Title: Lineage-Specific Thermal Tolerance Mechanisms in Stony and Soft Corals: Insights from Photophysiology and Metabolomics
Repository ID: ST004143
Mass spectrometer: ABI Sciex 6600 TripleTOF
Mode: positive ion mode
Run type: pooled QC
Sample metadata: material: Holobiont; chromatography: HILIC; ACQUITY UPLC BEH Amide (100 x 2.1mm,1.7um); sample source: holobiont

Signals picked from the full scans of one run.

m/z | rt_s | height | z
516.478 | 123 | 2.0e6 | -
389.156 | 123 | 1.9e6 | -
176.035 | 123 | 1.4e6 | -
302.306 | 123 | 1.2e6 | -
812.616 | 124 | 1.5e7 | 1
487.192 | 124 | 2.7e6 | -
81.045 | 124 | 2.1e6 | -
645.233 | 124 | 2.0e6 | -
748.571 | 124 | 2.0e6 | 1
750.588 | 124 | 1.7e6 | -
351.216 | 124 | 1.7e6 | -
682.527 | 124 | 1.4e6 | -
438.369 | 124 | 1.3e6 | -
88.076 | 124 | 1.2e6 | -
130.061 | 124 | 1.2e6 | -
227.129 | 124 | 1.1e6 | -
842.589 | 124 | 9.7e6 | 1
651.251 | 124 | 5.0e6 | 1
344.145 | 124 | 2.5e6 | -
203.129 | 124 | 1.2e6 | -
799.595 | 124 | 1.0e6 | -
99.055 | 125 | 1.4e7 | -
542.367 | 125 | 5.1e6 | 1
520.384 | 125 | 2.3e6 | -
949.571 | 125 | 2.1e6 | -
390.263 | 125 | 2.0e6 | -
674.268 | 125 | 2.0e6 | -
555.238 | 125 | 2.0e6 | -
400.172 | 125 | 1.5e6 | -
370.295 | 125 | 1.5e6 | -
922.356 | 125 | 1.3e6 | -
791.317 | 125 | 1.3e6 | -
543.230 | 125 | 1.2e6 | -
279.098 | 125 | 1.1e6 | -
814.624 | 126 | 2.9e6 | -
798.313 | 126 | 1.7e6 | -
190.097 | 126 | 1.0e6 | -
974.583 | 126 | 4.2e6 | -
972.568 | 126 | 3.6e6 | 1
946.552 | 126 | 2.7e6 | 1
686.277 | 126 | 2.5e6 | -
667.274 | 126 | 1.8e6 | -
430.190 | 126 | 1.5e6 | -
834.599 | 126 | 1.5e6 | -
450.187 | 126 | 1.5e6 | -
127.073 | 126 | 1.4e6 | -
398.164 | 126 | 1.3e6 | -
509.196 | 126 | 1.3e6 | -
635.467 | 126 | 1.3e6 | -
377.132 | 126 | 1.2e6 | -
597.241 | 126 | 1.1e6 | -
633.452 | 126 | 1.1e6 | -
384.177 | 127 | 3.8e6 | -
760.645 | 127 | 3.6e6 | -
297.185 | 127 | 2.3e6 | -
258.097 | 127 | 2.2e6 | -
289.139 | 127 | 2.0e6 | -
431.166 | 127 | 2.0e6 | -
272.113 | 127 | 1.7e6 | -
418.182 | 127 | 1.4e6 | -
267.098 | 127 | 1.3e6 | -
547.253 | 127 | 1.3e6 | -
414.187 | 127 | 1.3e6 | -
473.196 | 127 | 1.1e6 | -
812.294 | 127 | 1.1e6 | -
858.622 | 128 | 3.1e6 | 1
345.206 | 128 | 3.1e6 | -
950.582 | 128 | 2.1e6 | -
347.221 | 128 | 2.1e6 | -
494.177 | 128 | 2.0e6 | -
892.630 | 128 | 1.7e6 | 1
806.630 | 128 | 1.5e6 | -
815.320 | 128 | 1.3e6 | -
925.576 | 128 | 1.3e6 | -
463.205 | 128 | 1.2e6 | -
183.088 | 128 | 9.9e5 | -
856.606 | 128 | 4.1e6 | 1
948.567 | 128 | 4.1e6 | -
508.292 | 128 | 2.9e6 | -
304.103 | 128 | 1.5e6 | -
829.335 | 128 | 1.5e6 | -
378.130 | 128 | 1.5e6 | -
543.401 | 128 | 1.4e6 | -
529.215 | 128 | 1.3e6 | -
96.956 | 128 | 1.3e6 | -
979.538 | 128 | 1.3e6 | -
733.618 | 129 | 6.2e6 | -
448.342 | 129 | 3.7e6 | 1
815.596 | 129 | 2.4e6 | -
745.619 | 129 | 2.0e6 | -
747.634 | 129 | 1.9e6 | -
558.229 | 129 | 1.2e6 | -
738.661 | 129 | 1.2e6 | -
534.201 | 129 | 1.2e6 | -
257.081 | 129 | 1.1e6 | -
953.524 | 129 | 1.0e6 | -
224.165 | 130 | 7.2e6 | -
776.580 | 130 | 7.0e6 | 1
600.240 | 130 | 3.3e6 | -
780.616 | 130 | 2.4e6 | 1
198.124 | 130 | 1.9e6 | -
910.643 | 130 | 1.5e6 | -
394.136 | 130 | 1.2e6 | -
274.092 | 130 | 1.1e6 | -
778.597 | 130 | 3.9e6 | -
750.566 | 130 | 2.8e6 | -
555.337 | 130 | 2.7e6 | -
805.276 | 130 | 1.2e6 | -
718.597 | 131 | 7.5e6 | 1
368.425 | 131 | 5.5e6 | -
831.557 | 131 | 5.2e6 | 1
814.591 | 131 | 4.2e6 | -
518.493 | 131 | 4.0e6 | 1
774.566 | 131 | 2.7e6 | -
754.600 | 131 | 2.6e6 | -
682.529 | 131 | 2.4e6 | -
840.648 | 131 | 1.8e6 | -
850.592 | 131 | 1.5e6 | -
992.594 | 131 | 1.1e6 | -
509.295 | 131 | 1.1e6 | -
804.578 | 132 | 6.8e6 | 1
174.022 | 132 | 6.3e6 | -
359.266 | 132 | 5.6e6 | -
806.593 | 132 | 5.5e6 | 1
407.374 | 132 | 4.1e6 | -
629.225 | 132 | 3.7e6 | -
664.518 | 132 | 3.3e6 | -
752.590 | 132 | 3.2e6 | 1
547.213 | 132 | 2.4e6 | -
155.082 | 132 | 2.0e6 | -
489.345 | 132 | 1.7e6 | -
480.162 | 132 | 1.4e6 | -
78.287 | 132 | 1.2e6 | -
112.051 | 132 | 1.1e6 | -
88.514 | 132 | 6.1e6 | -
744.616 | 132 | 3.8e6 | -
742.600 | 132 | 3.0e6 | 1
559.349 | 132 | 2.1e6 | -
779.600 | 132 | 2.1e6 | -
860.599 | 132 | 1.6e6 | -
751.570 | 132 | 1.5e6 | -
560.306 | 132 | 1.2e6 | -
363.217 | 132 | 1.1e6 | -
784.611 | 133 | 1.3e7 | 1
304.300 | 133 | 6.7e6 | -
955.543 | 133 | 6.1e6 | 1
827.597 | 133 | 2.9e6 | -
390.358 | 133 | 2.4e6 | -
130.159 | 133 | 2.2e6 | -
775.570 | 133 | 1.7e6 | -
757.618 | 133 | 1.6e6 | -
97.040 | 133 | 1.3e6 | -
532.302 | 134 | 9.8e6 | 1
760.607 | 134 | 5.8e6 | 1
584.562 | 134 | 2.8e6 | -
724.644 | 134 | 1.9e6 | -
712.637 | 134 | 1.1e6 | -
758.592 | 134 | 9.9e6 | 1
690.566 | 134 | 8.7e6 | 1
554.334 | 134 | 7.0e6 | -
756.576 | 134 | 6.3e6 | 1
550.410 | 134 | 1.8e6 | -
787.588 | 134 | 1.6e6 | -
572.245 | 134 | 1.4e6 | -
140.082 | 134 | 1.4e6 | -
755.602 | 134 | 1.4e6 | -
380.279 | 134 | 1.3e6 | -
88.956 | 135 | 6.2e6 | -
533.198 | 135 | 3.6e6 | -
456.388 | 135 | 2.7e6 | -
740.584 | 135 | 2.1e6 | -
724.551 | 135 | 1.8e6 | -
185.092 | 135 | 1.3e6 | -
735.632 | 135 | 1.2e6 | -
149.107 | 135 | 1.0e6 | -
744.578 | 135 | 1.0e6 | -
732.577 | 136 | 1.2e7 | 1
665.555 | 136 | 9.5e6 | -
759.559 | 136 | 5.7e6 | 1
548.395 | 136 | 4.1e6 | 1
546.379 | 136 | 3.2e6 | -
333.129 | 136 | 3.0e6 | -
764.639 | 136 | 2.8e6 | -
441.368 | 136 | 1.6e6 | -
262.238 | 136 | 1.4e6 | -
730.561 | 136 | 1.3e7 | 1
522.379 | 136 | 1.1e7 | 1
461.177 | 136 | 2.8e6 | -
75.621 | 136 | 1.1e6 | -
734.591 | 137 | 4.5e6 | 1
524.395 | 137 | 4.0e6 | -
472.192 | 137 | 3.9e6 | -
194.081 | 137 | 3.5e6 | -
97.067 | 137 | 2.9e6 | -
900.549 | 137 | 2.4e6 | -
182.190 | 137 | 1.7e6 | -
74.399 | 137 | 1.5e6 | -
208.097 | 137 | 1.1e6 | -
823.593 | 137 | 1.0e6 | -
726.567 | 138 | 9.0e6 | 1
